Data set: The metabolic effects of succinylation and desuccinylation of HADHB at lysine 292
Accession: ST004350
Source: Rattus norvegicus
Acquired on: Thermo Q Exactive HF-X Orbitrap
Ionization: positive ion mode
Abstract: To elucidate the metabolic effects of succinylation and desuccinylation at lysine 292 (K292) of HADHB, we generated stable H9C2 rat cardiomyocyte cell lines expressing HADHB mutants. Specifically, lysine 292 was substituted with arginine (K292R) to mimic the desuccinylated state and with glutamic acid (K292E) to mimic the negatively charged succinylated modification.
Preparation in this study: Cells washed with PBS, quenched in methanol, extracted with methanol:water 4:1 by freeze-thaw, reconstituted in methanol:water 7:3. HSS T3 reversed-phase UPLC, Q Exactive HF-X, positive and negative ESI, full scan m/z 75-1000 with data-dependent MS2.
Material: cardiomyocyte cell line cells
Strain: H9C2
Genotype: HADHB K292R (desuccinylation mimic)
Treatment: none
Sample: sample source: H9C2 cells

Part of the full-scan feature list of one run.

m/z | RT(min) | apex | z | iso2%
723.524 | 7.82 | 1.3e6 | - | -
744.585 | 7.82 | 1.1e6 | 1 | -
918.705 | 7.83 | 1.6e6 | 1 | -
677.485 | 7.85 | 5.0e6 | 1 | 10
628.501 | 7.85 | 4.1e6 | 1 | -
693.455 | 7.85 | 2.1e6 | 1 | 15
724.525 | 7.85 | 9.8e5 | - | -
835.612 | 7.85 | 7.5e5 | - | -
702.540 | 7.86 | 6.2e6 | - | -
746.567 | 7.86 | 5.0e6 | - | -
751.514 | 7.86 | 1.3e6 | - | -
767.491 | 7.86 | 7.8e5 | 1 | 28
540.448 | 7.87 | 4.3e6 | 1 | -
584.476 | 7.87 | 4.3e6 | 1 | -
452.396 | 7.87 | 1.5e6 | 1 | -
723.460 | 7.87 | 1.3e6 | 1 | 19
875.693 | 7.87 | 1.1e6 | - | -
874.678 | 7.89 | 2.5e6 | - | -
663.462 | 7.90 | 2.9e6 | 1 | -
589.430 | 7.90 | 2.2e6 | 1 | -
707.487 | 7.90 | 1.9e6 | 1 | -
561.373 | 7.90 | 8.3e5 | - | -
545.405 | 7.91 | 3.9e6 | 1 | 5
457.348 | 7.91 | 2.4e6 | 1 | -
619.441 | 7.91 | 1.7e6 | 1 | -
499.358 | 7.91 | 1.5e6 | 1 | -
633.453 | 7.91 | 1.4e6 | 1 | -
923.658 | 7.91 | 1.1e6 | 1 | -
487.360 | 7.91 | 1.0e6 | 1 | -
443.335 | 7.91 | 9.7e5 | 1 | -
531.386 | 7.91 | 9.2e5 | 1 | -
489.342 | 7.91 | 7.7e5 | 1 | -
575.414 | 7.91 | 7.5e5 | 1 | -
401.286 | 7.91 | 7.4e5 | - | -
879.642 | 7.92 | 2.9e6 | 1 | 16
809.557 | 7.92 | 2.4e6 | - | -
734.551 | 7.92 | 1.6e6 | - | -
445.312 | 7.92 | 1.2e6 | 1 | -
501.377 | 7.95 | 6.6e6 | 1 | 8
124.087 | 7.96 | 3.3e6 | - | -
517.347 | 7.96 | 9.5e5 | 1 | -
875.680 | 7.96 | 8.7e5 | 1 | -
496.419 | 7.97 | 3.7e6 | 1 | 4
806.561 | 7.99 | 1.6e6 | - | -
391.343 | 7.99 | 9.4e5 | 1 | -
413.325 | 8.00 | 2.0e6 | 1 | -
408.367 | 8.00 | 1.5e6 | 1 | -
994.728 | 8.01 | 3.1e6 | 1 | 19
955.655 | 8.01 | 3.1e6 | 1 | 15
971.630 | 8.01 | 1.6e6 | 1 | 21
950.695 | 8.02 | 8.7e6 | 1 | 16
911.630 | 8.04 | 5.4e6 | 1 | 14
927.602 | 8.04 | 2.6e6 | 1 | 23
883.575 | 8.05 | 3.5e6 | 1 | 19
124.087 | 8.06 | 9.6e6 | - | -
867.597 | 8.06 | 8.9e6 | 1 | 13
83.061 | 8.06 | 2.1e6 | - | -
104.099 | 8.06 | 9.2e5 | - | -
839.546 | 8.07 | 4.5e6 | 1 | 19
825.591 | 8.07 | 1.5e6 | - | -
846.656 | 8.07 | 1.0e6 | 1 | -
90.956 | 8.09 | 1.1e6 | - | -
892.652 | 8.09 | 9.0e5 | - | -
902.717 | 8.09 | 8.3e5 | - | -
832.654 | 8.09 | 7.4e5 | - | -
802.622 | 8.10 | 1.1e6 | 1 | -
86.064 | 8.10 | 1.1e6 | - | -
795.526 | 8.11 | 4.1e6 | 1 | 21
804.603 | 8.11 | 3.2e6 | 1 | -
735.522 | 8.12 | 7.4e6 | 1 | 9
830.659 | 8.12 | 2.7e6 | 1 | -
759.574 | 8.12 | 2.3e6 | - | -
766.570 | 8.12 | 7.6e5 | - | -
686.538 | 8.14 | 2.5e6 | 1 | -
786.633 | 8.14 | 2.4e6 | 1 | -
751.493 | 8.14 | 2.0e6 | 1 | -
835.613 | 8.14 | 2.0e6 | 1 | 21
691.499 | 8.14 | 1.4e6 | 1 | -
718.539 | 8.14 | 1.3e6 | - | -
104.099 | 8.14 | 9.3e5 | - | -
791.583 | 8.15 | 1.7e6 | - | -
104.113 | 8.28 | 2.0e6 | - | -
104.117 | 8.28 | 9.2e5 | - | -
985.648 | 8.36 | 9.6e5 | 1 | 24
964.710 | 8.38 | 2.9e6 | 1 | 17
969.666 | 8.38 | 2.5e6 | 1 | 16
920.682 | 8.39 | 5.8e6 | 1 | 20
925.649 | 8.39 | 4.9e6 | 1 | 14
941.619 | 8.39 | 1.9e6 | 1 | 22
897.597 | 8.40 | 2.6e6 | 1 | 24
104.099 | 8.40 | 8.1e5 | - | -
881.619 | 8.42 | 8.1e6 | 1 | 13
818.624 | 8.42 | 1.8e6 | 1 | 16
862.652 | 8.42 | 1.1e6 | 1 | 12
837.591 | 8.43 | 9.5e6 | 1 | -
124.087 | 8.43 | 9.4e6 | 1 | -
83.061 | 8.43 | 2.8e6 | - | -
853.560 | 8.43 | 2.7e6 | 1 | 21
834.652 | 8.43 | 1.8e6 | - | -
774.598 | 8.44 | 1.7e6 | 1 | 11
793.566 | 8.45 | 4.6e6 | 1 | 8
809.532 | 8.45 | 1.2e6 | 1 | 23
788.611 | 8.47 | 7.3e6 | 1 | 12
744.584 | 8.48 | 1.5e6 | 1 | -
750.546 | 8.49 | 9.1e5 | - | -
104.099 | 8.52 | 8.2e5 | - | -
932.719 | 8.59 | 1.0e6 | - | -
807.562 | 8.61 | 1.0e6 | - | -
722.517 | 8.61 | 9.1e5 | - | -
369.353 | 8.61 | 7.9e5 | - | -
759.580 | 8.62 | 2.0e6 | - | -
104.099 | 8.62 | 9.3e5 | - | -
612.507 | 8.64 | 9.6e5 | 1 | -
97.076 | 8.66 | 7.8e6 | 1 | -
85.077 | 8.66 | 3.0e6 | 1 | -
113.071 | 8.66 | 1.8e6 | - | -
140.082 | 8.66 | 1.4e6 | - | -
112.051 | 8.66 | 1.2e6 | - | -
150.103 | 8.66 | 1.1e6 | - | -
100.064 | 8.66 | 1.1e6 | 1 | -
163.097 | 8.66 | 8.9e5 | - | -
369.353 | 8.66 | 8.5e5 | - | -
138.103 | 8.67 | 1.1e6 | 1 | -
126.103 | 8.67 | 1.0e6 | - | -
937.678 | 8.67 | 8.6e5 | 1 | -
101.108 | 8.67 | 7.8e5 | - | -
104.114 | 8.71 | 1.5e6 | - | -
983.691 | 8.72 | 3.8e6 | - | -
124.087 | 8.73 | 6.7e6 | - | -
978.726 | 8.73 | 6.3e6 | - | -
934.710 | 8.73 | 6.2e6 | 1 | -
79.990 | 8.74 | 9.9e6 | - | -
102.128 | 8.74 | 9.6e6 | - | -
742.533 | 8.74 | 9.4e6 | - | -
146.981 | 8.74 | 8.2e6 | - | -
101.071 | 8.74 | 6.5e6 | - | -
729.585 | 8.74 | 5.5e6 | - | -
98.072 | 8.74 | 5.2e6 | - | -
720.552 | 8.74 | 4.6e6 | - | -
112.087 | 8.74 | 4.1e6 | - | -
792.585 | 8.74 | 3.7e6 | - | -
138.128 | 8.74 | 3.5e6 | - | -
115.087 | 8.74 | 1.9e6 | - | -
123.092 | 8.74 | 1.7e6 | - | -
663.452 | 8.76 | 7.5e6 | - | -
184.073 | 8.76 | 7.1e6 | - | -
454.292 | 8.76 | 6.3e6 | - | -
718.541 | 8.76 | 5.9e6 | - | -
689.560 | 8.76 | 5.6e6 | - | -
196.951 | 8.76 | 5.4e6 | - | -
717.593 | 8.76 | 4.5e6 | - | -
344.262 | 8.76 | 4.1e6 | - | -
834.605 | 8.76 | 3.7e6 | - | -
78.173 | 8.76 | 3.4e6 | - | -
744.556 | 8.76 | 3.3e6 | - | -
678.509 | 8.76 | 3.0e6 | - | -
746.572 | 8.76 | 2.5e6 | - | -
391.778 | 8.77 | 1.0e7 | 2 | -
102.533 | 8.77 | 8.7e6 | - | -
466.330 | 8.77 | 8.6e6 | - | -
164.067 | 8.77 | 8.6e6 | - | -
701.561 | 8.77 | 8.3e6 | 1 | -
180.045 | 8.77 | 7.9e6 | - | -
313.963 | 8.77 | 7.8e6 | - | -
140.986 | 8.77 | 7.7e6 | - | -
199.039 | 8.77 | 6.8e6 | - | -
100.510 | 8.77 | 6.5e6 | - | -
756.554 | 8.77 | 5.8e6 | 1 | -
114.559 | 8.77 | 5.6e6 | - | -
372.965 | 8.77 | 5.2e6 | - | -
383.788 | 8.77 | 5.2e6 | - | -
99.532 | 8.77 | 5.0e6 | - | -
374.961 | 8.77 | 5.0e6 | - | -
241.050 | 8.77 | 4.9e6 | - | -
160.984 | 8.77 | 4.2e6 | - | -
82.023 | 8.77 | 4.2e6 | - | -
158.973 | 8.77 | 4.1e6 | - | -
705.519 | 8.77 | 4.0e6 | - | -
143.981 | 8.77 | 3.7e6 | - | -
378.243 | 8.77 | 3.7e6 | - | -
338.342 | 8.77 | 3.6e6 | - | -
278.971 | 8.77 | 3.5e6 | - | -
252.019 | 8.77 | 3.4e6 | - | -
172.975 | 8.77 | 3.4e6 | - | -
237.945 | 8.77 | 3.3e6 | - | -
308.091 | 8.77 | 3.3e6 | - | -
398.763 | 8.77 | 3.1e6 | - | -
675.549 | 8.77 | 3.1e6 | - | -
723.520 | 8.77 | 3.0e6 | - | -
124.544 | 8.77 | 2.7e6 | - | -
373.962 | 8.77 | 2.5e6 | - | -
78.176 | 8.77 | 2.2e6 | - | -
331.937 | 8.77 | 2.2e6 | - | -
765.523 | 8.77 | 2.1e6 | - | -
445.408 | 8.77 | 2.0e6 | - | -
358.278 | 8.77 | 1.7e6 | - | -
207.017 | 8.78 | 9.9e6 | - | -
198.017 | 8.78 | 9.3e6 | - | -
121.024 | 8.78 | 9.0e6 | - | -
157.988 | 8.78 | 8.6e6 | - | -
